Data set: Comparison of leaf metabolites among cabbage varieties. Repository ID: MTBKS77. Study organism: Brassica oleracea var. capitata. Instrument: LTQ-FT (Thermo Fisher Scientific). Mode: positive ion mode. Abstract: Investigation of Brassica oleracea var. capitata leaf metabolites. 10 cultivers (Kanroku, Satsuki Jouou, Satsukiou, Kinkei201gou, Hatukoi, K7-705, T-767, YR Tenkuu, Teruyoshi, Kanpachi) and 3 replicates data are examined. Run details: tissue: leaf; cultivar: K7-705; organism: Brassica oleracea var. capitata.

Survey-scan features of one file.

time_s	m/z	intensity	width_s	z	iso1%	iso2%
2714	382.029	3.1e4	50	-	-	-
2714	782.570	2.6e4	129	-	-	-
2714	641.382	1.3e4	30	-	-	-
2714	1142.658	1.0e4	12	-	-	-
2714	1105.669	1.0e4	14	-	-	-
2714	810.453	7.3e3	16	-	-	-
2714	833.501	6.7e3	14	-	-	-
2716	1123.716	2.7e4	18	-	-	-
2716	235.165	6.4e3	20	-	-	-
2718	1134.747	1.6e4	12	-	-	-
2718	811.402	1.6e4	32	-	-	-
2718	810.938	1.1e4	20	-	-	-
2718	702.482	1.1e4	14	-	-	-
2720	551.853	1.9e4	22	-	-	-
2720	236.186	1.7e4	20	-	-	-
2720	817.514	1.3e4	14	-	-	-
2720	223.607	1.2e4	56	-	-	-
2720	707.449	1.1e4	44	-	-	-
2720	686.511	8.7e3	18	-	-	-
2720	579.366	8.3e3	36	-	-	-
2720	1119.795	6.7e3	16	-	-	-
2722	711.483	2.2e4	20	-	-	-
2722	345.282	1.4e4	52	-	-	-
2722	701.439	1.2e4	98	1	71	-
2722	724.508	1.1e4	16	-	-	-
2722	713.478	8.1e3	38	-	-	-
2722	712.518	7.5e3	24	-	-	-
2724	633.376	1.2e4	40	-	-	-
2724	702.214	1.1e4	8	-	-	-
2724	380.043	9.0e3	18	-	-	-
2724	1139.577	7.7e3	22	-	-	-
2726	469.354	3.1e4	50	-	-	-
2726	708.437	1.1e4	146	-	-	-
2726	742.538	1.1e4	16	-	-	-
2726	1114.848	1.1e4	20	-	-	-
2726	686.499	9.4e3	46	-	-	-
2726	1296.778	7.7e3	16	-	-	-
2726	705.499	7.6e3	18	-	-	-
2728	253.086	1.3e4	18	-	-	-
2728	728.508	1.2e4	14	-	-	-
2728	717.526	9.9e3	77	-	-	-
2728	724.459	9.4e3	98	-	-	-
2730	1060.512	1.4e4	61	-	-	-
2730	1101.768	1.3e4	106	-	-	-
2730	610.306	7.4e3	12	-	-	-
2730	704.491	6.8e3	20	-	-	-
2732	308.000	3.5e4	38	-	-	-
2732	629.195	1.4e4	12	-	-	-
2732	540.927	6.5e3	14	-	-	-
2734	1019.751	1.4e4	34	-	-	-
2734	608.267	9.7e3	20	-	-	-
2734	748.476	8.3e3	16	-	-	-
2736	327.271	1.8e4	10	-	-	-
2736	576.507	1.1e4	32	-	-	-
2738	1124.722	2.3e4	139	1	35	-
2738	1101.615	1.5e4	26	-	-	-
2738	376.021	1.2e4	8	-	-	-
2738	389.112	8.7e3	16	-	-	-
2738	711.528	8.5e3	22	-	-	-
2740	601.519	1.1e4	24	-	-	-
2740	712.467	1.0e4	20	-	-	-
2740	611.264	6.3e3	10	-	-	-
2742	810.900	3.2e4	86	-	-	-
2742	541.281	3.0e4	18	-	-	-
2742	828.576	1.6e4	88	-	-	-
2742	726.441	1.0e4	22	-	-	-
2742	1123.533	1.0e4	86	-	-	-
2742	239.212	7.3e3	20	-	-	-
2744	377.046	1.4e4	22	-	-	-
2744	551.853	1.3e4	14	-	-	-
2744	810.938	1.1e4	20	-	-	-
2744	1021.769	8.4e3	12	-	-	-
2746	345.282	1.5e4	26	-	-	-
2746	747.483	8.1e3	30	-	-	-
2748	609.269	2.3e4	34	-	-	-
2748	309.997	2.2e4	26	-	-	-
2748	817.514	1.4e4	46	-	-	-
2750	1133.743	3.7e4	694	-	-	-
2750	685.466	1.9e4	20	-	-	-
2750	610.296	1.3e4	34	-	-	-
2750	825.547	1.2e4	28	-	-	-
2750	640.287	1.1e4	24	-	-	-
2750	1114.844	9.5e3	14	-	-	-
2750	683.464	9.2e3	18	-	-	-
2750	600.507	7.7e3	18	-	-	-
2752	596.476	1.2e4	36	-	-	-
2752	1124.540	8.0e3	26	-	-	-
2754	378.018	1.5e4	16	-	-	-
2754	783.574	9.9e3	46	-	-	-
2756	1101.614	1.4e4	16	-	-	-
2756	1118.793	1.2e4	44	-	-	-
2756	727.454	7.6e3	34	-	-	-
2758	309.997	2.2e4	14	-	-	-
2758	731.462	1.2e4	64	-	-	-
2758	235.167	8.8e3	16	-	-	-
2760	574.491	2.3e4	120	-	-	-
2760	700.499	1.4e4	46	-	-	-
2760	1146.755	1.4e4	54	-	-	-
2760	708.485	9.4e3	76	-	-	-
2760	688.517	7.7e3	18	-	-	-
